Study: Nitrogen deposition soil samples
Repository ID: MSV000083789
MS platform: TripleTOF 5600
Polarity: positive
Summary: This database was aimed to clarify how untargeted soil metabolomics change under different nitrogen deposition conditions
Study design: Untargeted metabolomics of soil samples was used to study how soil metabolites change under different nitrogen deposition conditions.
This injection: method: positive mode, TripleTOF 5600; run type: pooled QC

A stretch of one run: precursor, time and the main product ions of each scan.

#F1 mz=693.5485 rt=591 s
strong (>30%): 86.0975 245.1850 421.3784 449.3715 580.4667 693.5467
medium (5-30%): 132.1024 199.1816 200.1646 227.1742 358.2673 466.4024 467.3864 562.4553 675.5470
weak (<5%): 231.1625 313.2514 314.2108 336.2869 354.2977 427.2797 427.2968 463.3751 463.4012 534.4459 552.4753 580.5195 665.5349 665.5658 675.6733 676.5123

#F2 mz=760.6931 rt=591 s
strong (>30%): 384.3264 665.5950 701.6168
medium (5-30%): 334.3100 401.3519 683.6075
weak (<5%): 355.3015 725.5546

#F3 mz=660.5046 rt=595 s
strong (>30%): 344.2981 535.4462 625.4757 625.5502 625.5709 642.4951 643.5087
medium (5-30%): 71.0902 80.0483 105.0678 144.0635 163.0848 181.1201 203.1065 214.2532 361.3130 384.3320 395.3698 411.3711 600.4399 607.4655 625.4500 625.6019
weak (<5%): 165.0886

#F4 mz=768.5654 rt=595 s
strong (>30%): 423.3631 588.4972 733.5586 733.6409
medium (5-30%): 291.1976 297.2337 384.3154 411.3783 412.3830 453.3402 540.4765 570.4688 691.5264 715.5587 715.5889 732.5586 732.5815 733.4923 750.5047 751.5168 751.5797 751.6078

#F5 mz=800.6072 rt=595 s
strong (>30%): 401.3542 665.5856 701.6169 800.6177
medium (5-30%): 100.1091 323.1249 384.3217 385.2547 461.4160 638.5451 683.5947 683.6332 701.5950 701.6493 747.5361 747.5679 765.6126 783.5316
weak (<5%): 107.0884 109.1024 184.0729 229.1929 423.3602 461.3310 782.6490

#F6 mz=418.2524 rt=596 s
strong (>30%): 101.0585 201.1093 401.2184 418.2473
medium (5-30%): 46.0678 55.0539 83.0514 111.0447 129.0547 209.1148 329.1563 329.1743
weak (<5%): 73.0260

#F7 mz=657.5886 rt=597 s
strong (>30%): 358.3153 384.3215 639.5764 657.5875
medium (5-30%): 105.0738 358.2925 401.3380 401.3567 621.5918 639.5508 639.6237
weak (<5%): 131.0866 375.3297 622.4637

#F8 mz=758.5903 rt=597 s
strong (>30%): 687.5275 705.5165 705.5370 723.5516 758.5858
medium (5-30%): 165.0926 233.1639 277.1817 401.3562 427.3616 665.5981 704.6183 705.5687 722.6227 740.5416 741.5221
weak (<5%): 279.1734 309.1665 384.3342 411.3581 425.3434 429.3787 429.4021 485.3055 687.4971 722.5449

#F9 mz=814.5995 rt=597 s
strong (>30%): 461.3306 814.6016
medium (5-30%): 375.2873 729.5209 747.5466 747.5922 761.5772 779.5256 779.5833 796.5415 797.5942
weak (<5%): 219.1790 231.1754 263.1655 319.2288 367.1248 443.3279 679.4988 758.5847

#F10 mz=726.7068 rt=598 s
strong (>30%): 381.3835 645.6297 681.6532
medium (5-30%): 423.3645 663.6328 673.4887 681.6262 690.5768 690.6106 708.6032 709.5592
weak (<5%): 100.1121 245.1857 645.5529 691.5601

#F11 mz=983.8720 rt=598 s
strong (>30%): 665.5982 983.8799
medium (5-30%): 384.3292 401.3566 665.5638 683.6243 947.8326 947.8821 965.8323 965.8754
weak (<5%): 381.3835 645.6185 665.6382 666.6063 683.5864

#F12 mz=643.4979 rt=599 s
strong (>30%): 625.5781 643.4944
medium (5-30%): 95.0892 252.1752 564.4725 590.5158 607.5391 607.5721 625.5441
weak (<5%): 72.0818 344.2879

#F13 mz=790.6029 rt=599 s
strong (>30%): 401.3467 592.5146 665.5959 772.5790 790.5939
medium (5-30%): 147.0927 173.1371 175.1483 275.2369 289.1734 293.2855 311.3094 384.3311 395.3759 423.3694 574.5223 574.5428 701.6161 728.4782 732.5916 737.5364 754.6006 755.5090 773.5535
weak (<5%): 107.0873 683.6124 701.5806 755.5361 755.5672

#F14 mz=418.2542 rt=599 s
strong (>30%): 46.0695 101.0616 111.0451 129.0555 201.1126 401.2182
medium (5-30%): 55.0559 183.1026 311.1429 329.1608
weak (<5%): 83.0509

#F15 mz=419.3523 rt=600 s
strong (>30%): 153.0552 419.3583
medium (5-30%): 141.0542 149.0237
weak (<5%): 125.0636

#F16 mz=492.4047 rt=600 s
strong (>30%): 107.0506 133.0656 163.0745
medium (5-30%): 85.1029 89.0619 91.0529 105.0700 121.0654 131.0507 131.0869 145.0644 147.0822 153.0750 159.0819 161.0579 171.0836 177.0920 189.0904 195.1240 201.0923 207.0973 219.1024 249.0940 251.0508 262.0948 265.1268 269.1146 295.1362 325.1479 339.1676 363.1588 393.3983 457.1972 475.2149 475.2811 475.4351

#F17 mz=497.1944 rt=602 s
strong (>30%): 231.0674 440.1575 479.4456 497.2018
medium (5-30%): 465.3705
weak (<5%): 80.0510

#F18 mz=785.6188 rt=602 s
strong (>30%): 393.3159
medium (5-30%): 268.1863 394.3107 767.5820 768.5097 785.6159
weak (<5%): 395.1624 668.6042 750.5360

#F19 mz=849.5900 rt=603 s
strong (>30%): 355.0724 371.1013 849.5970
medium (5-30%): 266.9972 281.0519 341.0207 416.2992 429.0988 445.1210 503.0909 797.5226 813.5621 815.2121 831.6225
weak (<5%): 281.0592 297.0794 519.3052 831.6551

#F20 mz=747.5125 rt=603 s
strong (>30%): 666.5931 702.6179
medium (5-30%): 384.3181 384.3364 385.3269 401.3524 402.3515 639.5465 657.5327 657.5554 684.5975 684.6211 694.6376 730.6483
weak (<5%): 621.5057 640.5931 665.6094 675.5373 675.5942 679.5833 711.5956 730.6332

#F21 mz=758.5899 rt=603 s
strong (>30%): 758.5894
medium (5-30%): 102.1298 384.3233 480.3613 496.3644 498.3824 578.5033 665.6002 705.5458 723.5040 740.5760 747.5311
weak (<5%): 80.0529 199.1556 236.1522 271.2361 358.3098 385.3265 386.3423 393.3211 402.3495 478.3358 478.3488 496.3476 596.5234 641.5805 641.5987 657.5837 666.6041 681.5436 695.6350 705.4876 723.5436 723.5702 741.5815 741.6046

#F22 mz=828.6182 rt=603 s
strong (>30%): 461.3277 743.5470 758.5864 761.5475
medium (5-30%): 80.0526 189.1576 265.1823 301.2017 407.3207 407.3484 443.3134 480.3690 689.5371 725.5244 761.5924 810.6208 811.6144
weak (<5%): 125.0987 247.1647 265.1655 479.3202 519.3453

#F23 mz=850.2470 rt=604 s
strong (>30%): 355.0702 371.1010 429.0860 850.2450
medium (5-30%): 223.0656 266.9982 281.0508 341.0232 415.0371 445.1234 503.1059 577.1263 815.2044 815.2271
weak (<5%): 221.0845 297.0758 297.0921 833.5988

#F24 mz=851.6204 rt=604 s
strong (>30%): 195.0350 281.0503 341.0207 355.0663 356.0680 357.0648 371.1028 372.1015 430.0896 851.6152
medium (5-30%): 116.9686 223.0639 224.0674 267.0003 282.0545 297.0793 342.0148 342.0296 373.1034 429.0866 431.0888 445.1267 446.1216 447.1155 503.1002 504.0987 505.1108 521.1372 639.5526 639.5902 657.5834 657.5958 665.6016 816.5471 816.6500 817.1876

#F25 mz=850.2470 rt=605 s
strong (>30%): 281.0522 341.0171 355.0688 371.1002 429.0893 445.1197 850.2491
medium (5-30%): 73.0491 221.0836 223.0639 266.9979 415.0348 503.1033 519.1425 705.6025 815.2154 815.2490
weak (<5%): 147.0661 297.0814 299.0674 400.9762 593.1688 705.5740 815.6437

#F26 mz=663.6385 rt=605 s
strong (>30%): 381.3845 645.6294 663.6299
medium (5-30%): 100.1125 358.3091 364.3603
weak (<5%): 105.0713 384.3258 384.3424 401.3637

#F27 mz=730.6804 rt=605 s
strong (>30%): 384.3281 667.6094 685.6157 694.6293 730.6722
medium (5-30%): 74.0983 105.0707 117.0745 385.3336 386.3394 386.3543 401.3455 401.3568 402.3349 430.3878 639.5785 657.5989 665.6407 685.6415 694.5906 712.6014 712.6345 713.6736
weak (<5%): 122.0964 386.3277 425.3291 634.5477 639.5422 695.6470 695.6694 712.5851 713.5228

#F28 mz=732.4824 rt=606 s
strong (>30%): 80.0516 665.5889 669.6272 679.5789 696.6190 697.6303 701.6284 714.5770 732.4752
medium (5-30%): 105.0704 325.1506 384.3228 384.3302 401.3470 401.3627 570.5297 641.5220 642.5491 653.4258 653.4597 679.6251 683.6140 697.5103 697.5438 697.6046 701.5924 715.6043 715.6383
weak (<5%): 74.0967 665.6255 697.3256

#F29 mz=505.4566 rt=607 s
strong (>30%): 505.4535
weak (<5%): 80.0526 81.0519 487.4565

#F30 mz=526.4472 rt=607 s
strong (>30%): 80.0512 491.4006 508.4305 508.4668 508.4937 526.4547
medium (5-30%): 60.0486 81.0713 95.0520 109.1005 156.1043 283.2193 473.4324
weak (<5%): 95.0462 113.1315

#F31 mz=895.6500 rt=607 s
strong (>30%): 195.0343 701.6285 895.6431
medium (5-30%): 116.9650 505.4730 665.5934 683.6307 701.6058 877.6248 878.6544
weak (<5%): 95.0885 860.6027

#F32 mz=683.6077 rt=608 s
strong (>30%): 384.3257 401.3507 665.5911
medium (5-30%): 355.3009 647.6301 683.6063
weak (<5%): 105.0701 367.3017 666.5869

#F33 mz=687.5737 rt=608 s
strong (>30%): 382.3994 384.3172 384.3361 386.3441 387.3444 401.3487 579.5191 597.5151 597.5377 615.5480 633.5501 651.5690 669.6198 670.6202
medium (5-30%): 105.0718 131.0877 263.2441 279.2419 307.2262 321.2414 355.3041 356.3665 359.3302 367.2942 385.3145 386.3676 402.3645 403.3766 569.5182 579.4997 579.5579 597.4896 597.5573 615.5206 665.5801 665.6147

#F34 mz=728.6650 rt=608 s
strong (>30%): 384.3246 665.5919 683.5975 705.5879
medium (5-30%): 355.3041 401.3486 647.6368 728.6566
weak (<5%): 367.2919 675.6202 693.5321 693.5813 710.5949

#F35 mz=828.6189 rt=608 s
strong (>30%): 461.3224 743.5408 761.5380
medium (5-30%): 125.0953 265.1795 319.2269 384.3249 443.3110 551.4021 664.6366 761.5743 792.5861 793.5964 810.5750
weak (<5%): 122.0977 167.1083 209.1532 263.1570 285.1380 293.2146 743.5089 743.5759 811.5806

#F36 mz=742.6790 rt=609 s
strong (>30%): 384.3286 401.3557 665.5942 683.6010
medium (5-30%): 355.2931 647.6364 683.6473 688.6163 742.6783
weak (<5%): 367.2943 646.6124 646.6609 665.6431 707.5174

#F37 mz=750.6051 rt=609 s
strong (>30%): 750.5987
medium (5-30%): 231.1708 245.1948 423.3471 570.5039 620.4972 679.6005 715.4857 732.5917 733.5667 733.5975
weak (<5%): 86.0933 93.0719 247.2083 301.1223 503.4175 715.5782

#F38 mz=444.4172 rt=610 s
strong (>30%): 360.3169 402.3710
medium (5-30%): 94.0638 109.1005 147.0824 409.3361
weak (<5%): 81.0742 110.1083 122.0657 360.3423

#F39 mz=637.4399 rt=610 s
strong (>30%): 619.6107
medium (5-30%): 100.1120 355.3663 364.3521 381.3859 637.4448
weak (<5%): 338.3402

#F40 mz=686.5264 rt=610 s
strong (>30%): 386.3401 668.6136
medium (5-30%): 105.0706 262.2535 381.3728 384.3310 385.3355 387.3462 401.3555 402.3593 403.3660 404.3696 668.5654 669.6110 669.6505
weak (<5%): 355.3640 357.3070
